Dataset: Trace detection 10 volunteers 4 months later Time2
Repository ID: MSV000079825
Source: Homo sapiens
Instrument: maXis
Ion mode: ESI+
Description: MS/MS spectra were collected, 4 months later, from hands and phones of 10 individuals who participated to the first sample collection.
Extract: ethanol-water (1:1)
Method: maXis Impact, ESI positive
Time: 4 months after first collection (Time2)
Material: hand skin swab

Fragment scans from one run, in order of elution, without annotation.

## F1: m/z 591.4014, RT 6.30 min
moderate (5-25%):
91.0516, 93.0720, 95.0544, 97.0655, 125.0945, 157.1150, 171.1145, 183.1006, 221.1081, 263.1621, 289.1711, 294.2119, 308.2665, 321.2421, 365.1337, 365.2150, 375.2442, 422.2385, 556.8719, 589.3071, 589.4348
major (above 25% of base peak):
591.4049

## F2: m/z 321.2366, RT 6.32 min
minor (below 5%):
277.0990
moderate (5-25%):
83.0848, 95.0777, 109.1101, 111.1149, 137.0983, 143.1075, 150.1343, 181.1212, 199.1295, 209.1525, 256.0943, 264.1995, 267.0963, 270.1592, 275.0884, 281.2424, 302.1091, 303.2136, 319.1800, 319.2085
major (above 25% of base peak):
321.2397

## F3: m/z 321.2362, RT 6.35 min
major (above 25% of base peak):
109.0997, 123.1144, 139.1119, 160.1127, 187.1297, 209.1869, 227.1294, 239.1334, 244.8345, 245.2270, 253.0710, 263.0134, 263.2362, 268.1672, 277.1419, 279.2398, 280.0686, 281.1755, 300.1852, 304.0874, 306.1315, 308.1685

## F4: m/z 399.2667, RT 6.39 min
moderate (5-25%):
98.9810, 111.1195, 117.0888, 135.1156, 165.1640, 169.0048, 232.2123, 272.1064, 284.1543, 308.0821, 396.7886, 397.1931, 397.2852
major (above 25% of base peak):
183.1705, 201.1863, 283.2592, 296.2938, 307.8550, 309.2762, 311.2903, 397.2390, 397.7605

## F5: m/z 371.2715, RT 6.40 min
major (above 25% of base peak):
107.0516, 136.1169, 148.9953, 151.0799, 186.1351, 189.1777, 201.1487, 224.1048, 246.1449, 249.0574, 267.1651, 268.2621, 281.2430, 283.2860, 313.1400, 315.1596, 320.3017, 329.1637, 339.1831, 369.1592, 369.2833, 369.3122

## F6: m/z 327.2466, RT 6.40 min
moderate (5-25%):
97.0990, 111.1132, 123.9421, 140.1071, 181.0359, 186.2112, 239.1232, 267.1391, 281.2631, 286.1826, 289.2056, 303.1658, 303.3044, 320.2376, 325.3321
major (above 25% of base peak):
85.0374, 275.1483, 280.2612, 284.2214, 284.3187, 304.1916, 327.2515

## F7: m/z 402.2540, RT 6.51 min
minor (below 5%):
99.0422, 102.0677, 130.0487, 133.0831, 147.1135, 150.0563, 221.1465, 228.1234, 232.1298, 283.0810, 289.1744, 297.2964, 319.2012, 336.2198, 339.2042, 360.6839, 368.2029, 384.2807, 400.3663
moderate (5-25%):
177.1090, 281.2480
major (above 25% of base peak):
402.2596

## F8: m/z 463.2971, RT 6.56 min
minor (below 5%):
188.1057, 191.1100, 210.1120, 227.1325, 227.2015, 247.0944, 254.1363, 261.1223, 323.2248, 366.0598, 377.2167, 385.8976, 394.7208, 397.1757, 409.1886, 421.1895, 439.1987, 443.3299, 461.2807
moderate (5-25%):
460.2372, 461.7372
major (above 25% of base peak):
463.3023

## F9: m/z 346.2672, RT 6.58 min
major (above 25% of base peak):
101.0569, 106.0490, 141.0863, 151.1434, 163.1519, 191.1867, 203.0385, 215.1445, 256.2030, 289.1512, 293.1448, 301.2039, 302.2133, 309.2833, 309.3337, 311.1636, 311.2865, 314.0138, 338.1793, 338.2159, 344.2046, 344.2858

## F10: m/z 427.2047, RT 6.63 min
minor (below 5%):
85.0978, 129.0949, 135.1153, 151.0943, 169.0458, 239.1257, 265.2417, 274.1912, 303.2205, 311.3584, 324.3844, 347.2484, 385.2216, 386.2340, 395.7219, 398.6968, 425.2639
moderate (5-25%):
142.9395, 324.3223, 347.3158
major (above 25% of base peak):
311.2929, 427.2102

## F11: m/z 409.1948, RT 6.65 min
minor (below 5%):
126.0598, 132.0807, 133.1006, 155.0756, 239.1511, 253.1528, 267.1703, 271.1866, 291.2113, 325.2673, 338.3242, 339.1227, 350.2145, 358.3094, 367.3699, 374.2761, 388.6815, 393.3568, 394.3424, 407.1731, 407.2777
major (above 25% of base peak):
409.1975

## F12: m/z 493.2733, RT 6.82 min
minor (below 5%):
185.0042, 210.1093, 227.1327, 241.1491, 250.1763, 321.2279, 333.6922, 369.1433, 371.2341, 393.2082, 393.2674, 409.2050, 425.9151, 448.3037, 457.3754, 477.3164
moderate (5-25%):
361.2439, 415.3336, 491.3046, 493.2765
major (above 25% of base peak):
413.3232, 414.3258

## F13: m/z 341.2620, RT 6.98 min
minor (below 5%):
165.1432, 233.0649
moderate (5-25%):
136.1143, 141.1240, 163.0766, 179.1792, 193.2007, 203.0355, 204.0378, 205.0340, 231.0397, 235.0532, 239.1782, 240.2334, 255.1843, 280.2688, 295.2234, 324.3244, 339.0982, 339.2496, 339.3628
major (above 25% of base peak):
341.2668

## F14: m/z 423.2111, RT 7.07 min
moderate (5-25%):
82.9488, 90.0650, 113.1320, 123.0484, 123.1169, 151.0797, 151.1066, 178.1179, 180.9955, 183.1439, 185.1343, 201.1541, 240.1057, 241.1616, 340.1657, 421.2415
major (above 25% of base peak):
89.0583, 133.0839, 177.1118, 239.1544, 421.3510, 423.2135

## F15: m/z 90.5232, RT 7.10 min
major (above 25% of base peak):
79.0176, 88.0010, 88.0237, 90.5262

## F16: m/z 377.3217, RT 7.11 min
moderate (5-25%):
85.1011, 89.0347, 113.1320, 120.0795, 127.1509, 177.1121, 183.2058, 227.2438, 261.1580, 271.2630, 332.7477, 335.2065, 336.2056, 336.2505, 357.2267, 375.1929, 375.2390, 375.2753
major (above 25% of base peak):
89.0570, 133.0844, 195.1219, 377.3266

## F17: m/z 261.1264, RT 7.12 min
moderate (5-25%):
203.1462
major (above 25% of base peak):
202.1801, 204.1374, 217.1253, 219.0946, 221.1557, 239.1414

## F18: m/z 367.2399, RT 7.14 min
moderate (5-25%):
147.0025, 166.0600, 193.0512, 199.0226, 201.1567, 203.0240, 210.9986, 282.1309, 285.1879, 298.2402, 302.1402, 303.1547, 315.2171, 321.1528, 325.2119, 326.1550, 328.2914, 344.1688, 365.2345
major (above 25% of base peak):
365.1401, 365.2684, 367.2443

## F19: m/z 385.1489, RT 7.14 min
moderate (5-25%):
121.1000, 148.9872, 175.1104, 245.1492, 251.1183, 253.1630, 274.0338, 275.2105, 283.2519, 293.2977, 295.2404, 319.2262, 324.2490, 338.3364, 343.2225, 349.0656, 365.2112, 366.3562, 383.1892
major (above 25% of base peak):
273.0345, 383.2745, 385.1505

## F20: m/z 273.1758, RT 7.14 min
minor (below 5%):
165.0306, 256.1293
moderate (5-25%):
99.0798, 113.0535, 135.1246, 212.2072, 229.2128, 230.2180, 231.2211, 243.1838, 248.2234, 270.7287
major (above 25% of base peak):
273.1791

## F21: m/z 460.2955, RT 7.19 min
moderate (5-25%):
97.0774, 109.0624, 109.0980, 124.1215, 129.9853, 203.0838, 213.1116, 239.1845, 240.1551, 273.2103, 285.2328, 321.1891, 339.3220, 399.1703, 416.2649, 430.7717, 442.2731, 442.3401, 457.3574, 458.3463
major (above 25% of base peak):
383.3139, 460.3008

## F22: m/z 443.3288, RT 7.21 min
moderate (5-25%):
113.1340, 121.1109, 133.0858, 151.0963, 171.1431, 177.1601, 215.1442, 237.2092, 271.0431, 271.0693, 279.6991, 295.1959, 314.1650, 323.2642, 333.2159, 361.3343, 397.2556, 407.2144, 440.4078, 441.2257, 441.3284
major (above 25% of base peak):
443.3323

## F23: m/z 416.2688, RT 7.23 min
moderate (5-25%):
102.0657, 117.0670, 121.0956, 123.1101, 150.1264, 155.1033, 157.0851, 169.0510, 183.1094, 226.9587, 252.7263, 295.1926, 313.1979, 345.0835, 365.3178, 372.2546, 381.3332, 382.7842, 386.2537, 414.3264, 414.3987
major (above 25% of base peak):
416.2748

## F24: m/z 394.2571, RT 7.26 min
moderate (5-25%):
89.0591, 109.1040, 133.1033, 135.1178, 143.9946, 161.0537, 191.1060, 201.1653, 276.1261, 331.2210, 332.7259, 351.2640, 351.2784, 351.3117, 353.1831, 353.2702, 359.7778, 373.1578, 377.1785, 378.3351, 388.0945
major (above 25% of base peak):
394.2616

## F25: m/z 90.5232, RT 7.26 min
major (above 25% of base peak):
79.0177, 88.0216, 90.5245

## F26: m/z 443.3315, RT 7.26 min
moderate (5-25%):
88.0721, 95.0822, 121.0629, 150.0296, 151.0920, 163.1137, 191.0985, 213.0070, 253.0746, 299.2966, 361.3359, 362.3394, 383.2870, 399.1941, 416.2120, 416.2729, 421.9281, 435.7511, 436.7446, 440.4959, 441.4854
major (above 25% of base peak):
443.3338

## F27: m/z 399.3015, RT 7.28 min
major (above 25% of base peak):
84.0929, 111.0816, 139.1544, 148.9957, 149.0196, 196.0511, 240.1029, 241.1152, 249.0790, 250.1040, 259.1644, 283.2588, 296.2229, 314.1405, 337.2318, 351.3079, 361.1078, 365.3332, 368.1880, 369.1913, 372.2433, 381.2052

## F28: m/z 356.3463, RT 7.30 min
moderate (5-25%):
86.0590, 97.0636, 97.1009, 100.0817, 107.0875, 111.1173, 114.0918, 135.1140, 276.2121, 297.2617, 311.3144, 313.3298, 315.3906, 320.3298, 321.3115, 322.3098, 331.2971, 354.2698, 354.4077
major (above 25% of base peak):
338.3417, 339.3407, 340.3484

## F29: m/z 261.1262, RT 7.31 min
major (above 25% of base peak):
203.1405, 204.0749, 251.0997

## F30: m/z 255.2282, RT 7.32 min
moderate (5-25%):
107.0822, 146.0941, 151.1504, 157.1273, 163.1410, 189.9966
major (above 25% of base peak):
97.1017, 101.0587, 109.0997, 111.0802, 115.1112, 129.0866, 135.1245, 139.1072, 151.0892, 153.1266, 167.1428, 185.1589, 219.2091, 220.2151, 237.2214, 255.2272

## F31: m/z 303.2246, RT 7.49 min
major (above 25% of base peak):
115.1050, 220.2067, 236.7469, 258.1659, 266.0924, 266.2353, 272.1718, 283.2791, 284.2748, 288.1334, 289.2222

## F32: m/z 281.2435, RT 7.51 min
major (above 25% of base peak):
81.0725, 95.0809, 97.0695, 109.1044, 111.0792, 111.1141, 125.1287, 143.1040, 153.1235, 162.1314, 165.1253, 165.1624, 167.1390, 168.1414, 171.1432, 174.0402, 181.0864, 200.1644, 211.1809, 245.2233, 262.0559, 265.2506

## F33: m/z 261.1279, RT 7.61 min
moderate (5-25%):
139.0394, 149.0148, 203.1349
major (above 25% of base peak):
261.1300

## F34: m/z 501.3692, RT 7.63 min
minor (below 5%):
107.0821, 121.0956, 133.0824, 141.0788, 158.9637, 167.1130, 226.9494, 227.1273, 310.2541, 329.1661, 411.1148, 436.3235, 440.2276, 457.2510, 463.3185, 498.2371, 498.3704
moderate (5-25%):
311.2554, 499.3269, 499.3598
major (above 25% of base peak):
499.2650, 501.3749

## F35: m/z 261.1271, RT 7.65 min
minor (below 5%):
203.1342
moderate (5-25%):
135.1127, 139.0383, 173.0854, 201.9955, 238.1568
major (above 25% of base peak):
261.1288

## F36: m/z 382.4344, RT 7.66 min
minor (below 5%):
90.9774, 108.9665, 118.0853, 137.1329, 149.1334, 215.2518, 229.2727, 243.1833, 252.2165, 270.1390, 294.1737, 295.2260, 313.2006, 313.2217, 320.1970, 338.3512, 339.3440, 351.1689, 361.2504, 380.4356
moderate (5-25%):
214.2509
major (above 25% of base peak):
382.4400

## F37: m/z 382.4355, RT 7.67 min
minor (below 5%):
97.0615, 100.9047, 125.0988, 135.1199, 149.1360, 160.0699, 212.2334, 213.0154, 213.2478, 287.2248, 298.3500, 299.3443, 313.1965, 336.3182, 338.3525, 341.2231, 364.3215, 378.1216, 380.2609, 380.4230
moderate (5-25%):
214.2521
major (above 25% of base peak):
382.4399

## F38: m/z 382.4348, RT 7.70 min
minor (below 5%):
111.0920, 126.0557, 163.1440, 186.2243, 187.0726, 193.1166, 193.1950, 212.2406, 214.2529, 276.2449, 298.3523, 299.3548, 313.2128, 319.3115, 324.1988, 325.2029, 338.3357, 342.2535, 363.3081, 380.3543, 380.4296
major (above 25% of base peak):
382.4395

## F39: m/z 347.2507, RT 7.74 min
moderate (5-25%):
151.1848
major (above 25% of base peak):
151.0955, 181.0275, 293.1751, 297.7009, 300.8858, 305.1297, 305.1888, 307.2646, 307.2890, 309.2808, 314.1404, 344.4183, 345.2314, 345.3054

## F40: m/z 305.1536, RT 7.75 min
minor (below 5%):
263.0201
moderate (5-25%):
85.1052, 91.0668, 95.8865, 107.0741, 123.0417, 128.9503, 203.0184, 212.2465, 238.0775, 289.6926, 298.3400
major (above 25% of base peak):
305.1562

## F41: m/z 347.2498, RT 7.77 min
moderate (5-25%):
83.0812, 89.0554, 90.9758, 142.1212, 151.0969, 195.1254, 233.0833, 249.1513, 301.0898, 301.1968, 307.2648, 318.1287, 331.2791, 339.7217, 343.9903, 345.2465, 345.2761
major (above 25% of base peak):
347.2542

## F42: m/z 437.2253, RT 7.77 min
moderate (5-25%):
95.0863, 96.9205, 123.1102, 145.1050, 152.9643, 169.0615, 189.1748, 201.1739, 249.1764, 293.2469, 293.2776, 315.2528, 372.1974, 381.2092, 395.2780, 397.2838, 404.2923, 420.2660, 435.2135, 435.2971, 435.3649
major (above 25% of base peak):
437.2303

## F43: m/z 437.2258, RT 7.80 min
moderate (5-25%):
131.9875, 135.1155, 151.0993, 170.0827, 183.1385, 187.1409, 189.1529, 211.0914, 269.1921, 301.2091, 353.3134, 359.2118, 360.3103, 396.2729, 399.2856, 399.3227, 401.3085, 417.3376, 435.2643, 435.2984, 435.6515
major (above 25% of base peak):
437.2288

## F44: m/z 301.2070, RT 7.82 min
moderate (5-25%):
98.1015, 111.0793, 114.1353, 117.0949, 118.0898, 120.0400, 126.1495, 159.1371, 213.9896, 220.2122, 240.1732, 240.2400, 245.1553, 257.2470, 258.2447, 258.3189, 259.2580, 276.2679, 277.2662, 281.1988, 282.2912
major (above 25% of base peak):
301.2115

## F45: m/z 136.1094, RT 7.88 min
minor (below 5%):
117.9621, 122.0917
moderate (5-25%):
121.0873
major (above 25% of base peak):
136.1110

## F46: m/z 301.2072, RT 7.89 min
moderate (5-25%):
100.8606, 137.1283, 184.8847, 216.9165, 217.0249, 239.2361, 240.1852, 240.2283, 241.2384, 275.2712, 276.2576, 277.9373, 299.1511
major (above 25% of base peak):
199.0954, 258.2488, 280.1515, 301.2069

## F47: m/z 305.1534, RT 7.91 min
minor (below 5%):
262.2907
moderate (5-25%):
115.9969, 298.3326, 303.2305
major (above 25% of base peak):
305.1568

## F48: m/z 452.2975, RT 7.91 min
moderate (5-25%):
89.0646, 90.9755, 102.0977, 115.1075, 133.0847, 155.1030, 173.1527, 185.1351, 187.1677, 191.1724, 193.1892, 233.1738, 320.2186, 340.2787, 351.2959, 384.3505, 387.2378, 391.3115, 429.2766, 450.3231
major (above 25% of base peak):
383.3137, 452.3003

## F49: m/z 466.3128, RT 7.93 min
minor (below 5%):
183.0411, 195.1305, 237.0893, 399.2847, 428.3658, 463.3443
moderate (5-25%):
92.9932, 153.0649, 187.0561, 235.1351, 260.1516, 270.2406, 321.2309, 382.1609, 405.3684, 426.2963, 443.2896, 449.3695, 451.2490, 464.2121, 464.3571
major (above 25% of base peak):
466.3187

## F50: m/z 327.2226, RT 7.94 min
moderate (5-25%):
93.0680, 96.0854, 108.0875, 125.1299, 139.1095, 149.1238, 152.1601, 156.1856, 186.2186, 187.1704, 199.1685, 210.1867, 213.1750, 248.2429, 250.2578, 266.2587, 283.2649, 285.3119, 296.0681, 298.1401, 325.2635
major (above 25% of base peak):
327.2271

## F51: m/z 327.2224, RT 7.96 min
moderate (5-25%):
97.1065, 109.0995, 121.0998, 136.1210, 139.1141, 142.0924, 151.1478, 152.1453, 165.1224, 197.1820, 201.2156, 247.2505, 248.2874, 266.2579, 268.2582, 284.2666, 285.2715, 285.2950, 289.1552, 295.1612, 325.3065
major (above 25% of base peak):
327.2261

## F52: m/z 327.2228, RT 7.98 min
moderate (5-25%):
90.9757, 112.0844, 115.0793, 123.1190, 143.1004, 175.1395, 177.1020, 179.1792, 189.0570, 213.1958, 241.1615, 261.1354, 263.1106, 283.2738, 284.3049, 287.1577, 299.2621, 303.2970, 314.2005, 325.2615, 325.3001
major (above 25% of base peak):
327.2271

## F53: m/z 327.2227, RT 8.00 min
moderate (5-25%):
95.0855, 99.1096, 110.1083, 111.1109, 126.9646, 149.1338, 163.1441, 174.9867, 186.2217, 214.2199, 242.2475, 248.2535, 261.1289, 265.2488, 284.2612, 284.2965, 285.3058, 286.3014, 289.1644, 310.1530, 325.2549
major (above 25% of base peak):
327.2262

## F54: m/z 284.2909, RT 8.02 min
moderate (5-25%):
88.0794, 97.0987, 102.0922, 109.1013, 111.0804, 125.1300, 126.1003, 135.1198, 138.1394, 139.1106, 140.1231, 149.1322, 156.1771, 171.1273, 181.1665, 185.1578, 191.1835, 195.1806, 247.2428, 248.2338, 265.2483
major (above 25% of base peak):
284.2936

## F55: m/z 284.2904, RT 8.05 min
major (above 25% of base peak):
95.0836, 97.1015, 102.0899, 109.0936, 114.1334, 135.1201, 137.1194, 139.1098, 143.1002, 155.0018, 167.1401, 181.1568, 185.1668, 195.0921, 195.1755, 213.1930, 247.2364, 251.8540, 260.1491, 265.2531, 265.2781, 267.1486

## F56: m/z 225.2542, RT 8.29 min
minor (below 5%):
91.0990
moderate (5-25%):
86.1026, 114.9191, 123.1211, 127.0676, 128.1446, 141.1617, 142.8123, 145.1095, 155.1056, 155.1825, 161.9669, 169.1958, 184.1982
major (above 25% of base peak):
85.0993, 90.9747, 99.1158, 113.1302, 158.9678

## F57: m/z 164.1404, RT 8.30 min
moderate (5-25%):
119.9790, 135.1060, 162.0526
major (above 25% of base peak):
164.1436

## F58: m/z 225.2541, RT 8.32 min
moderate (5-25%):
84.8759, 84.9492, 98.0090, 155.1802
major (above 25% of base peak):
85.1010, 86.1033, 90.9757, 99.1166, 114.1355, 143.9593, 158.9654, 169.1909, 200.9678

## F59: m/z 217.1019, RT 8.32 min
moderate (5-25%):
80.9525, 90.9719, 174.9657, 184.1120
major (above 25% of base peak):
217.1053

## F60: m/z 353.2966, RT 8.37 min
moderate (5-25%):
236.1674, 330.2931
major (above 25% of base peak):
101.0425, 131.0853, 132.9995, 148.9316, 149.1284, 169.1333, 216.9162, 226.9519, 295.2839, 313.2898, 320.2501, 323.2059, 331.3007, 332.2903, 343.7231, 351.2184, 351.2607, 351.3416

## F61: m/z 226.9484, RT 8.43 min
moderate (5-25%):
158.8817
major (above 25% of base peak):
90.9769, 97.1031, 117.9843, 121.1026, 143.9575, 145.8686, 158.9642, 160.9656, 209.1617

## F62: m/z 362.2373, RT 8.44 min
moderate (5-25%):
92.0555, 159.9673, 203.1892, 227.9589, 230.0642, 255.2422, 272.1657, 294.9541, 320.2806, 359.6955, 360.3148
major (above 25% of base peak):
90.9734, 149.0224, 158.9648, 169.1965, 226.9524, 347.2655, 358.3869, 360.3811

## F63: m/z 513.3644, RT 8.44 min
major (above 25% of base peak):
89.0612, 115.1092, 116.1217, 136.1286, 185.1320, 186.1244, 206.1418, 208.1268, 214.1425, 216.9264, 226.9532, 244.1756, 252.8915, 268.3019, 279.2841, 381.2915, 429.2950, 493.5857, 510.3470, 510.8493, 511.3503, 511.3993
